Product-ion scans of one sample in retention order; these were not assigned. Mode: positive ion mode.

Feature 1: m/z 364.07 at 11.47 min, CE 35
346.20;1,217.19;9,152.16;100,135.06;3

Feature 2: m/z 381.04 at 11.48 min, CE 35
312.97;100,311.97;34

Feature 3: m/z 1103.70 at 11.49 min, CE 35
1085.66;51,1045.09;15,990.54;14,972.37;9,893.54;19,
876.28;8,861.35;12,667.39;100,666.30;74,665.32;26,
649.29;22,648.19;29,647.25;12,505.30;7,487.33;10,
486.27;10,485.38;16,340.31;14

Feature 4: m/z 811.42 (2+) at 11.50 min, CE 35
1222.50;7,1221.55;4,1166.53;4,1165.56;18,1164.55;8,
1066.43;6,1065.46;4,995.48;3,802.17;6,794.45;4,
793.72;9,788.52;22,737.53;24,736.83;100,723.01;17,
681.02;12,680.22;46,666.40;17

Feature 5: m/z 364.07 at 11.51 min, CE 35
346.18;3,217.08;10,152.07;100,135.05;4

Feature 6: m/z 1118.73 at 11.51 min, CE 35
918.42;100,680.96;52,634.18;79,609.54;89

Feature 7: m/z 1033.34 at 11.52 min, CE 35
729.20;100

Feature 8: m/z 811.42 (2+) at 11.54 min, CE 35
1222.54;6,1221.58;4,1166.50;6,1165.51;21,1164.44;11,
1066.44;6,1065.34;5,793.63;11,789.03;7,788.31;19,
737.48;36,736.75;100,728.01;7,723.59;5,722.81;13,
680.97;17,680.21;50,666.15;11

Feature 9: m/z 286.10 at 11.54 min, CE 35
276.98;20,271.07;19,267.99;39,258.43;17,244.79;15,
244.09;22,243.10;15,242.02;40,226.19;26,225.21;23,
223.99;21,211.24;11,198.02;14,197.18;20,189.07;13,
174.04;14,124.03;100,123.06;29

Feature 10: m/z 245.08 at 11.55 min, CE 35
227.07;4,216.02;2,182.19;1,169.96;3,130.14;2,
115.97;2,113.02;100,97.11;1

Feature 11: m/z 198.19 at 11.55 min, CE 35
180.13;32,128.16;29,125.17;27,121.14;46,114.12;32,
111.13;29,107.14;55,100.09;35,97.11;85,95.19;45,
93.12;43,86.13;21,83.14;100,81.16;54,78.99;18,
72.15;20,69.15;42,67.17;15

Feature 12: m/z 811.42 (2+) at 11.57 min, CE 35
1222.56;9,1166.56;5,1165.54;21,1164.51;11,1067.59;4,
1066.44;8,1065.47;4,793.69;12,788.57;24,737.49;33,
736.79;100,728.06;7,723.09;20,722.47;4,681.02;17,
680.25;54,666.54;14,665.88;5

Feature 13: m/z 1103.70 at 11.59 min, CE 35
1085.61;61,1045.34;39,990.16;8,972.11;9,940.74;7,
894.38;8,893.18;25,876.32;10,861.35;7,667.28;42,
666.32;100,665.27;70,649.32;19,648.26;33,608.51;7,
487.48;8,486.38;33,485.36;10

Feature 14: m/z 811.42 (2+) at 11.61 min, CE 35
1222.57;7,1221.61;4,1166.52;3,1165.48;13,1164.49;7,
1066.43;6,802.01;3,793.61;9,789.02;6,788.32;12,
737.91;5,736.93;100,728.00;3,723.59;3,722.87;12,
680.54;37,679.92;10,666.38;12

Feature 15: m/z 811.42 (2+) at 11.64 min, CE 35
1222.55;7,1221.62;3,1166.57;4,1165.53;13,1164.53;7,
1066.44;8,1065.52;4,995.40;3,802.12;4,793.66;10,
788.48;21,737.91;5,736.94;100,728.03;5,723.00;15,
681.38;3,680.40;52,666.44;9

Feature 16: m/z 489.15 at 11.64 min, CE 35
471.86;37,471.13;88,452.92;21,443.85;24,443.15;15,
416.93;53,415.07;28,413.52;17,397.19;33,379.62;25,
370.06;34,358.17;37,357.04;51,353.42;38,326.33;28,
253.13;32,244.94;100,227.33;43

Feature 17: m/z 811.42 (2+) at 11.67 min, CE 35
1222.47;7,1221.52;4,1166.54;7,1165.53;18,1164.71;8,
1066.42;7,1065.44;4,793.96;11,793.29;5,788.49;23,
737.47;32,736.79;100,728.48;4,723.52;5,722.86;15,
680.98;15,680.24;49,666.20;14

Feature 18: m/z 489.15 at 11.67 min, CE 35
471.18;53,469.21;7,443.39;15,425.25;16,404.11;12,
398.32;12,381.13;14,378.13;19,366.51;8,360.98;4,
330.12;7,314.96;9,311.30;10,308.28;5,275.39;7,
270.24;9,245.06;100,175.30;5

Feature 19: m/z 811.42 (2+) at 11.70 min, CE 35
1222.50;7,1166.57;6,1165.55;18,1164.47;6,1066.47;8,
995.41;3,802.10;5,793.63;9,789.14;8,788.31;12,
737.14;100,736.48;22,728.06;5,723.43;5,722.77;16,
680.95;10,680.23;47,666.10;9

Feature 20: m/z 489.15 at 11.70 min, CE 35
472.29;10,471.05;12,445.08;2,427.08;2,400.98;2,
398.94;2,391.20;4,384.48;1,383.12;5,377.27;1,
367.27;2,356.93;4,310.92;1,298.93;2,273.10;2,
245.09;100,226.14;3

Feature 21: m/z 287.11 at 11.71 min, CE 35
270.99;26,269.26;42,268.53;22,265.36;13,251.10;14,
244.19;12,242.94;13,240.84;24,239.16;20,224.95;100,
223.02;46,197.12;36,187.14;19,175.04;49,161.20;31,
157.09;13,149.16;11,125.06;31

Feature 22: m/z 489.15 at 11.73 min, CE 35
472.14;1,471.04;13,444.55;8,443.24;3,417.53;2,
414.11;2,403.16;5,377.08;1,360.28;3,359.08;1,
357.23;4,298.46;1,245.03;100,243.30;1

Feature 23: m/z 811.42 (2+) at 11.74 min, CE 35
1222.47;8,1166.56;5,1165.57;16,1164.53;7,1066.48;8,
1065.43;3,995.45;3,802.29;5,793.66;11,788.45;21,
737.54;32,736.77;100,728.23;6,722.97;16,680.50;48,
679.78;9,666.61;14,665.93;5

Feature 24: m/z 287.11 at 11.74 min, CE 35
269.13;37,259.23;20,251.07;37,245.98;13,244.11;11,
242.59;20,230.66;12,226.25;12,225.08;100,223.01;35,
215.10;14,197.10;12,189.12;14,187.13;20,174.93;52,
157.07;19,125.13;15,99.09;11

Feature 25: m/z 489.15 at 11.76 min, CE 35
472.72;5,471.02;19,460.79;2,453.09;18,443.57;5,
401.17;3,396.26;12,383.19;7,376.30;4,361.64;3,
357.24;4,343.20;9,338.31;2,327.25;3,326.23;2,
276.31;4,245.07;100,175.35;4

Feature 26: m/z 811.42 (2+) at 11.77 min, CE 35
1222.59;9,1166.49;6,1165.56;23,1164.49;8,1066.43;7,
1065.44;4,802.07;5,793.68;13,788.50;28,737.47;33,
736.79;100,727.73;4,723.44;4,722.79;10,681.00;16,
680.21;49,666.57;12,665.90;6

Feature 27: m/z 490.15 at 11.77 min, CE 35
476.39;45,473.16;23,472.19;79,469.71;25,430.74;21,
428.84;100,398.01;79,391.85;26,368.04;65,367.12;42,
357.29;26,343.29;26,288.09;24,276.50;43,246.06;40,
245.27;54,166.24;34,147.17;21

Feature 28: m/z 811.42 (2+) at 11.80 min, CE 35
1222.52;8,1221.56;5,1166.57;6,1165.52;21,1164.49;7,
1066.49;7,802.09;6,794.02;7,793.28;7,788.62;25,
737.46;37,736.77;100,728.10;7,723.44;7,722.75;12,
680.97;21,680.24;46,666.26;13

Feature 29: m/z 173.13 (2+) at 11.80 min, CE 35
164.32;8,156.20;18,155.05;86,152.41;10,149.83;7,
145.19;49,143.15;5,137.15;8,132.10;100,131.14;32,
130.14;11,127.15;23,117.25;22,115.10;7,90.06;6,
77.14;5,72.28;6,59.13;12

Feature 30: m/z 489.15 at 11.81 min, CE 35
472.74;38,471.45;21,469.66;21,457.27;54,452.41;33,
443.35;21,429.08;32,424.07;100,409.97;19,395.11;23,
384.03;24,380.45;32,360.98;24,357.16;33,344.48;64,
338.48;20,263.12;18,245.13;65

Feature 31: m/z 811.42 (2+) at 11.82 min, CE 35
1222.58;9,1166.45;8,1165.47;21,1164.45;7,1066.41;9,
1065.41;4,995.24;5,793.94;5,793.30;6,788.44;24,
737.46;32,736.77;100,727.85;4,723.58;5,722.77;9,
680.98;15,680.23;46,666.19;13

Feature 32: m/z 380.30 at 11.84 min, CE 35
311.92;100,249.10;8

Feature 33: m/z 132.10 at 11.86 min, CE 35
86.08;100

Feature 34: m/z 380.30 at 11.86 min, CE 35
311.91;100,249.16;13,173.12;1

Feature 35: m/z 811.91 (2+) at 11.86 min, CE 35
1223.61;7,1222.47;5,1166.50;15,1165.51;13,1164.58;5,
1067.45;7,1066.51;6,802.65;4,794.08;13,788.97;14,
737.46;100,736.58;29,728.64;7,723.25;11,680.90;41,
680.14;17,666.94;8,666.22;7

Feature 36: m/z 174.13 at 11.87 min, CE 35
165.57;29,162.18;19,160.98;9,159.25;18,158.26;15,
157.26;19,156.17;100,153.09;76,146.05;26,144.14;26,
143.13;16,139.19;9,132.22;84,131.23;13,128.13;14,
118.25;31,115.09;11,114.11;17

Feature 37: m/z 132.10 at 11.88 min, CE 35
86.10;100

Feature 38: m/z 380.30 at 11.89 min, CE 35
311.91;100,249.16;14,173.02;1

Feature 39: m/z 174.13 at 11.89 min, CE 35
164.91;18,159.26;17,157.06;17,156.10;100,153.57;11,
152.96;19,146.10;23,145.07;16,143.16;10,142.12;12,
138.20;12,133.09;8,132.14;76,128.17;17,118.11;13,
114.15;18,95.15;5,89.98;6

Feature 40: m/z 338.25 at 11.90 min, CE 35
329.08;1,321.29;1,320.29;2,207.12;72,151.14;4,
145.12;2,133.21;2,132.10;100

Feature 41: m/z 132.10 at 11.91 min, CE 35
86.12;100

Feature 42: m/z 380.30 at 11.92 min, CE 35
311.92;100,249.06;11

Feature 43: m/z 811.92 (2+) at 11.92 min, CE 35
1223.49;7,1222.43;4,1166.50;12,1165.57;8,1164.66;5,
1066.52;6,794.10;11,789.51;9,788.78;18,737.52;100,
736.78;42,728.66;5,723.56;11,722.83;5,680.94;41,
680.17;20,666.90;12,666.11;5

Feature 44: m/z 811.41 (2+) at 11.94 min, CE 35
1222.51;6,1166.52;5,1165.48;15,1164.48;6,1066.47;6,
1065.51;3,995.44;3,802.11;3,793.60;7,789.10;9,
788.33;15,737.97;4,736.93;100,728.09;6,722.90;16,
680.95;10,680.26;36,666.49;12

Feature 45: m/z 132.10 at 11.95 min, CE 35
86.08;100

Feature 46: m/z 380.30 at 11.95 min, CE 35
311.96;100,249.09;5

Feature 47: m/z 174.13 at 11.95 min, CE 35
165.16;12,159.21;4,157.16;8,156.05;100,153.11;25,
146.17;17,142.15;20,139.03;6,138.20;6,133.01;12,
132.11;41,130.03;6,129.11;9,128.00;15,118.13;10,
114.07;23,102.11;7,100.21;4

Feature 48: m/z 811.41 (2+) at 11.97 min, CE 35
1222.46;8,1221.41;4,1166.56;6,1165.58;16,1164.64;8,
1066.40;6,1065.39;6,794.00;8,793.39;5,788.50;24,
737.48;36,736.81;100,728.06;5,722.92;13,680.96;12,
680.26;46,666.54;12,665.82;4

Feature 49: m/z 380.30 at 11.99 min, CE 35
311.91;100,249.12;2

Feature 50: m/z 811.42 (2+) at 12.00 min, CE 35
1222.57;6,1166.55;5,1165.53;15,1164.49;8,1066.55;7,
1065.47;4,793.63;7,788.98;6,788.25;16,737.43;29,
736.76;100,728.06;5,723.53;6,722.74;11,681.50;4,
680.58;38,679.97;22,666.49;12

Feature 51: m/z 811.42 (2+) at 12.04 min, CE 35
1223.47;3,1222.58;7,1221.59;3,1166.50;5,1165.50;16,
1164.43;6,1066.52;6,1065.47;4,995.34;3,793.80;8,
788.53;20,737.09;100,736.46;21,728.14;6,722.95;16,
680.39;52,666.47;13,665.71;3

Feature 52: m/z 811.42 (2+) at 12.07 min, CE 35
1223.50;3,1222.52;6,1166.55;4,1165.51;14,1164.52;5,
1066.55;6,1065.43;3,995.36;3,794.07;3,793.23;3,
788.52;15,736.98;100,728.03;4,723.05;10,722.36;2,
680.99;13,680.25;38,666.37;14

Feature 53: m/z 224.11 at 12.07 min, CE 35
215.22;3,214.59;8,210.23;2,208.12;10,207.10;100,
206.16;20,200.87;4,196.84;2,196.06;6,193.02;4,
188.07;2,182.94;52,180.08;2,178.14;12,168.21;5,
149.12;3,127.85;2,124.02;2

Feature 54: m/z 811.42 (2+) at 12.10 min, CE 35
1222.57;9,1166.57;6,1165.56;17,1164.60;10,1066.47;6,
1065.40;5,995.34;4,802.10;4,793.67;10,789.04;9,
788.36;16,737.42;34,736.76;100,728.06;8,722.78;11,
681.01;14,680.25;50,666.32;15

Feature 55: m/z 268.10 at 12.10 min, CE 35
136.05;100

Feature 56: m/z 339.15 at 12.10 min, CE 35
322.17;57,321.23;5,304.20;2,303.17;2,292.18;2,
219.12;2,202.14;3,201.25;2,177.03;66,160.11;100

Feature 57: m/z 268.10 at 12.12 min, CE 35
136.04;100

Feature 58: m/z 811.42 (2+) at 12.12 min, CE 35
1222.56;11,1166.63;6,1165.56;22,1164.51;9,1066.53;9,
1065.42;5,995.47;5,794.15;8,793.32;7,788.48;26,
737.56;42,736.75;100,728.07;8,722.95;16,680.94;16,
680.27;55,666.58;14,665.75;4

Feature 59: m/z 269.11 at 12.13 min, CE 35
137.10;100,136.06;74

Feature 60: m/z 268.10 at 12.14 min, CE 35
136.09;100

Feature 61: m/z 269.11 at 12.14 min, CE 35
137.08;100,136.06;72

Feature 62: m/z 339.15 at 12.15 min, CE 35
322.11;57,310.16;1,304.19;2,303.19;2,292.19;2,
286.18;1,227.12;2,219.19;2,202.17;2,201.17;2,
177.02;66,160.10;100

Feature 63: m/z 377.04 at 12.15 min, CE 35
308.95;100,307.94;31

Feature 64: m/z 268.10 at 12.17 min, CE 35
136.09;100

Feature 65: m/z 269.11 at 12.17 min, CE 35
137.09;100,136.09;79

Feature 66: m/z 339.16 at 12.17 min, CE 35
322.10;53,321.28;4,304.16;2,303.21;2,292.25;2,
227.17;4,226.32;1,219.10;1,202.17;2,201.20;2,
177.18;68,160.07;100,132.16;1

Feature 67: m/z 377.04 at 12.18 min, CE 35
309.03;100,308.05;32

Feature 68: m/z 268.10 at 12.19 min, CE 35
136.03;100

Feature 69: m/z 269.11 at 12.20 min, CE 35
137.08;100,136.09;81

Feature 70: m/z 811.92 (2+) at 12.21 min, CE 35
1223.59;7,1222.56;4,1166.53;13,1165.59;13,1164.47;4,
1067.49;4,1066.48;5,802.60;5,794.11;11,789.01;29,
737.47;100,736.72;40,728.45;4,723.21;13,680.97;50,
680.21;25,666.71;14,308.34;3

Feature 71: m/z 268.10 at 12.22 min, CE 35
136.03;100

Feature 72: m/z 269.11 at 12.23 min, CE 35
137.09;100,136.10;86

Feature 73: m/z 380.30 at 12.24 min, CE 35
311.95;100,249.06;13

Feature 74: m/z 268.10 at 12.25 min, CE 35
136.11;100

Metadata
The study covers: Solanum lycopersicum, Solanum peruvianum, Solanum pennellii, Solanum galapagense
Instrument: LTQ-FT (Thermo Fisher Scientific)
Sample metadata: organism: Solanum lycopersicum; tissue: fruit; cultivar: Furikoma
Project: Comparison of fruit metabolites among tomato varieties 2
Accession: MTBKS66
